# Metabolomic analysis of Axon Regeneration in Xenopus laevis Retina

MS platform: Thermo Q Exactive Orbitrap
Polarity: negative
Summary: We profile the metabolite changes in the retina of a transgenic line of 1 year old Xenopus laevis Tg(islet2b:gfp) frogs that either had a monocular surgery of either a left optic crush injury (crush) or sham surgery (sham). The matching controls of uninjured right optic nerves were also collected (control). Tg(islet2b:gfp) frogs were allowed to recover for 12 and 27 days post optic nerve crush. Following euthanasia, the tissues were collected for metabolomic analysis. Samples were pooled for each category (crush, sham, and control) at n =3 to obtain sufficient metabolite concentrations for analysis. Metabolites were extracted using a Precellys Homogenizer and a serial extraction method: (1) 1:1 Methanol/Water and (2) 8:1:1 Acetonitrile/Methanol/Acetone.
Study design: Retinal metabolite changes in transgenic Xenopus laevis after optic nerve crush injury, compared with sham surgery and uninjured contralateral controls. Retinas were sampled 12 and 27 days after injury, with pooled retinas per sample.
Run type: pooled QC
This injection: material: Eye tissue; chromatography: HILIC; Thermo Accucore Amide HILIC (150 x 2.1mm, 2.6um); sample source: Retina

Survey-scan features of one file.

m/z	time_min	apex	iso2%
191.8618	1.46	4.7e3	-
107.9927	1.48	7.4e4	-
129.9748	1.48	5.1e4	-
180.9725	1.48	4.5e4	-
138.8592	1.48	4.0e4	-
137.0082	1.48	3.2e4	-
180.8991	1.48	2.8e4	-
189.9311	1.48	2.2e4	-
82.9706	1.48	1.8e4	-
316.9482	1.48	1.5e4	-
172.8672	1.48	1.4e4	-
305.9635	1.48	1.0e4	-
235.9261	1.48	9.8e3	-
196.9466	1.48	8.8e3	-
231.9316	1.48	8.3e3	-
292.8966	1.48	7.9e3	-
264.9348	1.48	7.7e3	-
332.9223	1.48	6.2e3	-
111.0189	1.48	5.6e3	-
200.8050	1.53	1.5e4	-
164.8354	1.55	5.7e4	-
224.9086	1.55	4.2e4	-
159.8686	1.55	4.1e4	-
129.9748	1.55	3.9e4	-
82.9707	1.55	3.6e4	-
180.9725	1.55	3.6e4	-
146.9651	1.55	3.6e4	-
207.9183	1.55	3.6e4	-
180.8991	1.55	3.5e4	-
224.8033	1.55	2.7e4	-
189.9311	1.55	2.6e4	-
93.0067	1.55	2.6e4	-
146.9378	1.55	2.2e4	-
161.8750	1.55	2.1e4	-
142.8957	1.55	1.7e4	-
248.9606	1.55	1.4e4	-
102.9557	1.55	9.0e3	-
231.9316	1.55	8.7e3	-
112.9825	1.55	6.9e3	-
241.9110	1.55	6.2e3	-
292.8966	1.55	6.1e3	-
237.8863	1.55	5.5e3	-
275.9063	1.55	5.5e3	-
236.7588	1.55	5.3e3	-
339.2003	1.55	5.1e3	-
145.9409	1.55	4.1e3	-
134.8653	1.58	3.7e4	-
178.9767	1.58	2.0e4	-
144.9909	1.58	1.6e4	-
148.9517	1.58	4.1e3	-
246.8051	1.60	2.0e4	-
232.7638	1.60	1.8e4	-
234.7615	1.60	1.4e4	-
255.7708	1.60	1.4e4	-
253.7728	1.60	1.3e4	-
173.0844	1.60	8.1e3	-
257.7682	1.60	7.5e3	-
312.7314	1.60	6.3e3	-
248.8025	1.60	5.4e3	-
68.9944	1.62	2.5e4	-
180.8990	1.62	1.1e4	-
167.8359	1.62	6.6e3	-
208.0643	1.63	7.9e4	-
224.8033	1.63	1.8e4	-
197.8004	1.63	4.3e3	-
129.9748	1.65	1.7e4	-
138.0046	1.65	1.2e4	-
199.8092	1.65	6.6e3	-
134.8629	1.67	8.0e3	-
218.8169	1.70	3.9e4	-
199.7995	1.70	9.7e3	-
177.8441	1.70	7.1e3	-
207.8364	1.72	8.2e4	-
205.8393	1.72	7.7e4	-
185.8651	1.72	7.3e4	-
212.8843	1.72	6.2e4	-
243.8994	1.72	5.1e4	-
138.8592	1.72	4.8e4	-
186.8971	1.72	4.3e4	-
159.8779	1.72	4.3e4	-
257.8194	1.72	3.8e4	-
82.9707	1.72	3.7e4	-
159.8686	1.72	3.7e4	-
220.8140	1.72	3.7e4	-
178.8798	1.72	3.5e4	-
146.9651	1.72	3.5e4	-
207.9183	1.72	3.3e4	-
255.8222	1.72	3.1e4	-
180.8991	1.72	3.1e4	-
141.8671	1.72	3.0e4	-
224.8033	1.72	2.9e4	-
114.0163	1.72	2.8e4	-
209.8334	1.72	2.8e4	-
186.1031	1.72	2.8e4	-
215.8801	1.72	2.7e4	-
200.1189	1.72	2.6e4	-
170.8701	1.72	2.4e4	-
161.8750	1.72	2.3e4	-
158.8459	1.72	2.2e4	-
186.0014	1.72	2.2e4	-
146.9377	1.72	2.2e4	-
224.9086	1.72	2.0e4	-
277.1308	1.72	1.9e4	-
143.8642	1.72	1.9e4	-
248.9605	1.72	1.8e4	-
172.8672	1.72	1.7e4	-
168.8863	1.72	1.7e4	-
189.9310	1.72	1.7e4	-
249.0994	1.72	1.7e4	-
263.1152	1.72	1.5e4	-
135.9700	1.72	1.5e4	-
173.0844	1.72	1.4e4	-
422.2305	1.72	1.3e4	-
119.9459	1.72	1.3e4	-
182.8961	1.72	1.3e4	-
259.8165	1.72	1.3e4	-
236.0807	1.72	1.1e4	-
166.8324	1.72	1.1e4	-
226.8014	1.72	1.1e4	-
210.8670	1.72	1.1e4	-
372.1304	1.72	9.2e3	-
199.8864	1.72	8.7e3	-
251.8460	1.72	8.6e3	-
231.9315	1.72	8.4e3	-
213.9162	1.72	7.7e3	-
174.0940	1.72	7.0e3	-
345.1836	1.72	6.9e3	-
258.9161	1.72	6.8e3	-
135.0748	1.72	6.6e3	-
179.9021	1.72	6.5e3	-
265.8775	1.72	6.1e3	-
186.8636	1.72	6.0e3	-
156.0558	1.72	6.0e3	-
152.9246	1.72	5.9e3	-
163.8461	1.72	5.8e3	-
188.9327	1.72	5.7e3	-
389.1208	1.72	5.3e3	-
203.8441	1.72	5.2e3	-
288.0881	1.72	5.2e3	-
161.8491	1.72	5.0e3	-
196.8924	1.72	5.0e3	-
156.8767	1.72	4.7e3	-
311.1689	1.72	4.6e3	-
184.9017	1.72	4.1e3	-
107.9927	1.74	5.4e4	-
102.9556	1.74	6.2e3	-
214.8745	1.79	4.9e3	-
185.8651	1.81	5.9e4	-
80.9736	1.81	5.7e4	-
157.8703	1.81	5.3e4	-
164.0041	1.81	4.2e4	-
186.8971	1.81	2.6e4	-
230.7662	1.81	1.5e4	-
135.9700	1.81	1.0e4	-
255.7706	1.81	8.0e3	-
253.7727	1.81	7.4e3	-
248.8025	1.81	7.1e3	-
229.7908	1.81	5.0e3	-
68.9944	1.83	2.9e4	-
176.8166	1.84	5.6e4	-
142.8957	1.84	1.4e4	-
80.9736	1.86	7.3e4	-
198.8079	1.86	4.6e4	-
159.8686	1.86	3.6e4	-
391.1894	1.88	1.8e4	-
418.0812	1.88	7.3e3	-
372.1304	1.88	4.9e3	-
121.0033	1.88	4.7e3	-
286.0891	1.88	4.3e3	-
281.1258	1.88	4.2e3	-
138.8592	1.91	6.9e4	-
159.8686	1.91	5.5e4	-
191.0000	1.91	4.5e4	-
182.8099	1.91	4.3e4	-
123.9010	1.91	4.0e4	-
186.0014	1.91	3.8e4	-
180.8990	1.91	3.7e4	-
68.9944	1.91	3.7e4	-
196.8109	1.91	3.5e4	-
227.7936	1.91	3.5e4	-
82.9706	1.91	3.3e4	-
386.0750	1.91	3.3e4	-
158.8459	1.91	3.0e4	-
328.1282	1.91	2.7e4	-
300.0968	1.91	2.6e4	-
255.8222	1.91	2.5e4	-
199.8231	1.91	2.4e4	-
307.9610	1.91	2.3e4	-
105.9593	1.91	2.2e4	-
197.8893	1.91	2.1e4	-
146.9378	1.91	2.1e4	-
189.9310	1.91	2.0e4	-
128.9586	1.91	1.9e4	-
173.0844	1.91	1.9e4	-
135.9700	1.91	1.8e4	-
248.9605	1.91	1.6e4	-
594.3226	1.91	1.6e4	-
314.1126	1.91	1.6e4	-
222.8111	1.91	1.3e4	-
260.8276	1.91	1.3e4	-
298.9432	1.91	1.3e4	-
118.0036	1.91	1.3e4	-
408.1795	1.91	1.1e4	-
258.8296	1.91	1.1e4	-
172.0912	1.91	1.1e4	-
177.8648	1.91	8.8e3	-
126.8800	1.91	8.5e3	-
82.9529	1.91	8.4e3	-
250.1117	1.91	6.4e3	-
183.8478	1.91	6.4e3	-
222.0801	1.91	6.2e3	-
257.7680	1.91	6.1e3	-
336.8592	1.91	5.7e3	-
195.8168	1.91	5.3e3	-
353.9084	1.91	5.3e3	-
179.8618	1.91	5.1e3	-
215.8682	1.91	5.0e3	-
231.0709	1.91	4.8e3	-
315.7343	1.91	4.8e3	-
310.7335	1.91	4.8e3	-
248.8871	1.91	4.4e3	-
237.0877	1.91	4.3e3	-
280.7094	1.91	4.3e3	-
235.0898	1.91	4.1e3	-
180.8118	1.93	7.8e4	-
201.8212	1.93	4.2e4	-
214.1346	1.93	3.6e4	-
142.8957	1.93	2.2e4	-
381.1604	1.93	1.2e4	37
237.7650	1.93	1.1e4	-
345.1836	1.93	7.3e3	-
351.9109	1.93	6.2e3	-
169.8329	1.93	5.4e3	-
187.8937	1.93	4.1e3	-
245.7524	1.95	6.3e4	-
285.7079	1.95	3.3e4	-
287.7055	1.95	2.8e4	-
283.7100	1.95	1.5e4	-
289.7030	1.95	1.2e4	-
268.7772	1.95	5.0e3	-
139.8960	1.95	4.4e3	-
159.8679	1.97	1.4e4	-
92.0058	2.00	8.3e4	-
93.0067	2.00	3.9e4	-
137.0082	2.00	1.7e4	-
82.9529	2.00	1.3e4	-
102.9557	2.00	1.2e4	-
212.8844	2.00	1.2e4	-
192.9285	2.00	6.3e3	-
253.7728	2.00	5.0e3	-
178.9766	2.02	3.0e4	-
148.9517	2.02	6.6e3	-
201.8213	2.04	3.8e4	-
173.0844	2.04	1.6e4	-
276.7141	2.04	7.4e3	-
278.7117	2.04	5.7e3	-
314.7295	2.04	5.6e3	-
299.7205	2.04	4.6e3	-
322.6614	2.04	4.3e3	-
358.6793	2.04	4.2e3	-
142.8957	2.05	1.7e4	-
312.7315	2.05	5.9e3	-
220.7666	2.07	5.0e4	-
193.8151	2.07	4.2e4	-
188.8436	2.07	5.8e3	-
107.9927	2.09	6.0e4	-
82.9707	2.09	4.6e4	-
82.9529	2.09	2.4e4	-
80.9156	2.09	2.1e4	-
78.9176	2.09	1.8e4	-
204.7912	2.11	7.3e4	-
193.8151	2.11	6.9e4	-
245.7525	2.11	6.7e4	-
182.8100	2.11	6.2e4	-
201.8213	2.11	6.2e4	-
233.8083	2.11	5.7e4	-
231.8104	2.11	5.3e4	-
285.7080	2.11	5.0e4	-
205.8393	2.11	4.9e4	-
207.8364	2.11	4.8e4	-
252.0144	2.11	4.6e4	104
287.7056	2.11	4.5e4	-
208.7862	2.11	4.4e4	-
138.8592	2.11	4.2e4	-
164.0040	2.11	3.9e4	-
126.9213	2.11	3.8e4	-
226.7608	2.11	3.2e4	-
180.8991	2.11	3.2e4	-
255.8223	2.11	3.2e4	-
257.8194	2.11	3.1e4	-
124.9234	2.11	3.0e4	-
128.9586	2.11	2.8e4	-
129.9748	2.11	2.8e4	-
146.9378	2.11	2.1e4	-
283.7100	2.11	2.0e4	-
218.8170	2.11	2.0e4	-
209.8335	2.11	1.7e4	-
235.8055	2.11	1.6e4	-
237.7650	2.11	1.6e4	-
105.9593	2.11	1.5e4	-
289.7031	2.11	1.5e4	-
250.7390	2.11	1.1e4	-
203.7987	2.11	1.1e4	-
226.8238	2.11	1.0e4	-
259.8165	2.11	8.9e3	-
210.7832	2.11	8.7e3	-
311.1691	2.11	8.1e3	-
252.7368	2.11	5.3e3	-
186.8456	2.11	5.2e3	-
251.7870	2.11	4.7e3	-
835.5125	2.11	4.4e3	-
142.8957	2.14	2.4e4	-
144.8927	2.14	8.4e3	-
165.9023	2.14	4.1e3	-
121.9120	2.14	4.1e3	-
186.1031	2.16	4.6e4	-
198.8080	2.16	3.5e4	-
196.8109	2.16	2.4e4	-
138.0046	2.16	1.9e4	-
200.8051	2.16	1.6e4	-
247.7496	2.16	9.6e3	-
156.0557	2.16	9.4e3	-
197.8026	2.16	8.2e3	-
240.7609	2.16	6.6e3	-
244.7557	2.16	5.2e3	-
214.8202	2.16	4.1e3	-
162.9816	2.19	5.3e4	-
68.9944	2.19	3.9e4	-
144.9909	2.19	2.5e4	-
148.9517	2.19	7.4e3	-
201.8213	2.21	7.7e4	-
138.8592	2.21	7.3e4	-
180.8991	2.21	6.9e4	-
227.7938	2.21	5.9e4	-
199.8233	2.21	5.5e4	-
159.8687	2.21	5.4e4	-
146.9378	2.21	5.3e4	-
180.9726	2.21	5.3e4	-
82.9707	2.21	5.3e4	-
170.8702	2.21	5.1e4	-
191.8547	2.21	5.0e4	-
313.6961	2.21	4.3e4	-
241.8991	2.21	4.3e4	-
311.6980	2.21	4.3e4	-
189.9312	2.21	4.0e4	-
185.8652	2.21	3.8e4	-
173.0845	2.21	3.4e4	-
172.8673	2.21	3.3e4	-
248.9607	2.21	3.3e4	-
129.9749	2.21	3.3e4	-
246.8052	2.21	3.0e4	-
125.8990	2.21	2.7e4	-
203.8195	2.21	2.6e4	-
125.8981	2.21	2.2e4	-
146.9651	2.21	2.0e4	-
114.0164	2.21	2.0e4	-
182.8962	2.21	2.0e4	-
231.9316	2.21	2.0e4	-
276.7142	2.21	1.9e4	-
207.9184	2.21	1.9e4	-
316.9483	2.21	1.8e4	-
194.9881	2.21	1.8e4	-
172.0833	2.21	1.6e4	-
230.7663	2.21	1.6e4	-
235.9261	2.21	1.6e4	-
159.8780	2.21	1.6e4	-
232.1092	2.21	1.5e4	-
336.8594	2.21	1.5e4	-
278.7118	2.21	1.5e4	-
188.9327	2.21	1.4e4	-
258.9162	2.21	1.3e4	-
232.7635	2.21	1.3e4	-
161.8751	2.21	1.2e4	-
264.9348	2.21	1.2e4	-
141.8672	2.21	1.2e4	-
248.8026	2.21	1.2e4	-
169.8488	2.21	1.2e4	-
287.0785	2.21	1.1e4	-
210.8838	2.21	1.1e4	-
234.7616	2.21	1.1e4	-
299.7205	2.21	1.1e4	-
290.7549	2.21	9.9e3	-
196.9466	2.21	9.8e3	-
179.9023	2.21	9.1e3	-
325.1847	2.21	8.8e3	-
199.8866	2.21	8.7e3	-
127.8963	2.21	8.6e3	-
384.9361	2.21	8.5e3	-
215.8803	2.21	7.4e3	-
339.2002	2.21	6.7e3	-
186.8972	2.21	6.7e3	-
197.9629	2.21	6.6e3	-
332.9225	2.21	6.3e3	-
174.8643	2.21	6.0e3	-
128.8771	2.21	5.7e3	-
286.0729	2.21	5.4e3	-
181.8994	2.21	5.2e3	-
212.8820	2.21	4.8e3	-
238.9318	2.21	4.6e3	-
423.2230	2.21	4.3e3	-
